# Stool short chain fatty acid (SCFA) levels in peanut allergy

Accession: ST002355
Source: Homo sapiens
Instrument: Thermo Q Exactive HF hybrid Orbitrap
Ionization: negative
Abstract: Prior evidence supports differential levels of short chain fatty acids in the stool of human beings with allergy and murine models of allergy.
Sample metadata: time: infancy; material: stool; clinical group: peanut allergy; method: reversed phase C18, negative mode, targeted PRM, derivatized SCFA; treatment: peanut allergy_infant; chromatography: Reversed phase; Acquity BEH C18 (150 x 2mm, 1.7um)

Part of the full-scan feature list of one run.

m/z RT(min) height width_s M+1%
183.9127 5.65 7.0e3 4 -
339.9125 5.65 5.5e3 4 -
441.8934 5.65 5.3e3 3 -
363.8762 5.65 5.2e3 5 -
271.9248 5.65 4.6e3 2 -
270.9488 5.65 7.0e3 9 -
199.9208 5.65 5.6e3 4 -
281.8551 5.65 5.3e3 2 -
161.8933 5.65 5.2e3 4 -
177.9517 5.65 5.2e3 7 -
197.0246 5.65 2.8e4 2 -
243.0110 5.65 7.1e3 8 -
460.8577 5.65 6.9e3 4 -
325.9068 5.65 5.8e3 11 -
341.0508 5.66 1.1e4 3 -
315.8642 5.66 7.5e3 3 -
423.8435 5.66 5.3e3 4 -
178.9937 5.67 8.3e3 2 -
250.8843 5.67 5.6e3 9 -
395.9091 5.67 1.6e4 62 -
314.8743 5.67 6.7e3 9 -
163.0394 5.67 6.7e3 3 -
174.9141 5.68 2.4e4 5 -
180.9297 5.68 1.3e4 2 -
207.8785 5.68 8.1e3 2 -
355.8938 5.68 7.2e3 13 -
210.9300 5.68 6.4e3 2 -
235.8623 5.68 1.3e4 3 -
447.9101 5.68 7.1e3 17 -
492.8066 5.68 5.9e3 3 -
318.9527 5.68 1.1e4 3 -
411.8554 5.68 8.0e3 13 -
432.1400 5.69 1.8e4 2 -
199.8992 5.69 1.5e4 8 -
392.8469 5.69 8.2e3 5 -
308.9167 5.69 2.1e4 45 -
159.9786 5.69 1.8e4 99 -
420.9074 5.69 1.4e4 2 -
210.9368 5.69 1.2e4 3 -
312.0728 5.70 2.8e4 7 -
174.9966 5.70 2.7e4 7 -
281.1088 5.70 1.9e4 3 -
250.9649 5.70 1.7e4 2 -
151.0392 5.70 9.9e3 2 -
442.8946 5.70 2.0e4 23 -
230.8870 5.70 1.2e4 3 -
321.9415 5.71 2.2e4 9 -
399.9576 5.71 1.7e4 2 -
218.9702 5.71 1.2e4 2 -
318.9224 5.71 1.2e4 3 -
277.0025 5.71 2.5e4 9 -
429.1212 5.71 2.0e4 6 -
196.3430 5.71 1.4e4 3 -
261.0692 5.71 1.3e4 3 -
298.9439 5.72 2.7e4 41 -
297.9778 5.72 1.9e4 2 -
235.9907 5.72 1.7e4 6 -
396.8825 5.72 1.2e4 2 -
301.1238 5.72 1.9e4 3 -
181.0161 5.72 1.6e4 9 -
323.9384 5.73 2.4e4 9 -
343.0070 5.73 2.1e4 3 -
336.1035 5.73 1.1e4 4 -
433.1336 5.73 2.9e4 6 -
246.9365 5.73 2.9e4 168 -
196.3434 5.73 2.6e4 3 -
279.0005 5.73 2.5e4 7 -
293.9539 5.73 2.4e4 7 -
209.9353 5.73 2.1e4 4 -
450.0721 5.73 2.1e4 6 -
462.8795 5.73 1.6e4 7 -
448.0715 5.74 2.8e4 5 -
340.0035 5.74 2.4e4 2 -
178.0587 5.74 1.8e4 4 -
333.9671 5.74 1.8e4 7 -
337.8895 5.74 1.7e4 1 -
180.9295 5.74 1.5e4 11 -
297.0011 5.74 2.8e4 6 -
182.9210 5.74 1.7e4 10 -
292.0251 5.75 2.6e4 6 -
294.9537 5.75 2.5e4 3 -
293.9824 5.75 2.0e4 4 -
407.9912 5.75 1.9e4 7 -
295.0531 5.75 1.8e4 5 -
277.0946 5.75 1.8e4 3 -
164.9283 5.75 1.7e4 4 -
231.0308 5.75 3.0e4 5 -
150.0188 5.75 2.9e4 3 -
162.0189 5.75 2.8e4 5 -
445.0526 5.75 2.6e4 5 -
232.9901 5.75 2.3e4 6 -
273.0925 5.75 2.2e4 7 -
333.0514 5.75 2.2e4 5 -
428.1092 5.75 1.9e4 6 -
427.0960 5.75 1.4e4 2 -
447.0532 5.76 2.7e4 4 -
176.0460 5.76 2.5e4 4 -
179.0648 5.76 2.2e4 6 -
282.0735 5.76 2.1e4 6 -
320.9194 5.76 1.3e4 4 -
